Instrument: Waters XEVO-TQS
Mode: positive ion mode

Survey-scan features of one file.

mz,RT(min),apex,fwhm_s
474.242,0.63,7.3e7,9
118.177,0.79,2.3e7,19
118.305,0.79,2.1e7,25
138.088,0.90,6.9e7,13
137.960,0.90,6.9e7,13
138.152,0.90,6.8e7,13
138.216,0.90,6.5e7,13
138.024,0.90,6.4e7,13
138.280,0.90,6.3e7,13
137.768,0.90,6.1e7,13
137.832,0.90,6.0e7,13
137.896,0.90,5.8e7,13
138.344,0.90,5.4e7,13
137.704,0.90,4.9e7,13
750.954,0.90,1.8e7,16
514.377,0.95,1.3e8,376
609.881,0.95,6.2e7,13
610.137,0.95,5.9e7,13
609.945,0.95,5.8e7,13
609.817,0.95,5.5e7,13
609.753,0.95,5.5e7,13
610.009,0.95,5.4e7,13
610.073,0.95,5.2e7,13
609.689,0.95,5.2e7,9
610.201,0.95,5.0e7,9
609.625,0.95,4.7e7,9
610.265,0.95,4.5e7,9
609.561,0.95,4.3e7,9
610.329,0.95,4.2e7,9
684.002,0.95,4.2e7,13
683.810,0.95,4.1e7,13
683.746,0.95,4.0e7,16
610.393,0.95,3.9e7,9
610.457,0.95,3.8e7,9
684.195,0.95,3.8e7,22
684.066,0.95,3.7e7,16
611.033,0.95,3.7e7,9
684.258,0.95,3.6e7,13
610.585,0.95,3.6e7,9
610.713,0.95,3.6e7,9
609.497,0.95,3.5e7,13
610.905,0.95,3.5e7,9
610.969,0.95,3.4e7,9
610.841,0.95,3.4e7,9
611.161,0.95,3.3e7,13
610.777,0.95,3.3e7,9
610.649,0.95,3.2e7,9
610.521,0.95,3.2e7,9
611.097,0.95,3.2e7,9
611.225,0.95,3.2e7,9
684.963,0.95,3.1e7,13
684.322,0.95,3.0e7,13
684.899,0.95,2.9e7,13
611.865,0.95,2.9e7,9
684.835,0.95,2.9e7,16
684.771,0.95,2.9e7,16
611.993,0.95,2.8e7,9
611.289,0.95,2.8e7,9
684.514,0.95,2.8e7,22
685.155,0.95,2.8e7,13
684.579,0.95,2.8e7,19
611.801,0.95,2.8e7,13
684.387,0.95,2.7e7,19
685.027,0.95,2.7e7,16
612.057,0.95,2.7e7,19
684.706,0.95,2.6e7,19
536.141,0.95,2.6e7,13
685.091,0.95,2.5e7,16
685.731,0.95,2.5e7,13
683.490,0.95,2.5e7,35
535.885,0.95,2.5e7,16
611.929,0.95,2.5e7,9
612.121,0.95,2.4e7,9
612.185,0.95,2.4e7,13
685.347,0.95,2.4e7,13
684.643,0.95,2.4e7,32
685.795,0.95,2.3e7,25
611.737,0.95,2.3e7,16
685.219,0.95,2.3e7,16
536.077,0.95,2.3e7,9
685.539,0.95,2.3e7,13
535.949,0.95,2.3e7,13
685.987,0.95,2.3e7,16
685.283,0.95,2.2e7,13
536.013,0.95,2.2e7,16
686.179,0.95,2.2e7,13
611.545,0.95,2.2e7,13
685.859,0.95,2.2e7,35
685.923,0.95,2.2e7,16
683.426,0.95,2.1e7,28
686.051,0.95,2.1e7,13
685.475,0.95,2.1e7,13
611.353,0.95,2.1e7,16
685.411,0.95,2.1e7,16
686.115,0.95,2.0e7,38
685.603,0.95,2.0e7,22
685.667,0.95,2.0e7,35
686.307,0.95,1.9e7,25
686.243,0.95,1.9e7,19
536.205,0.95,1.8e7,16
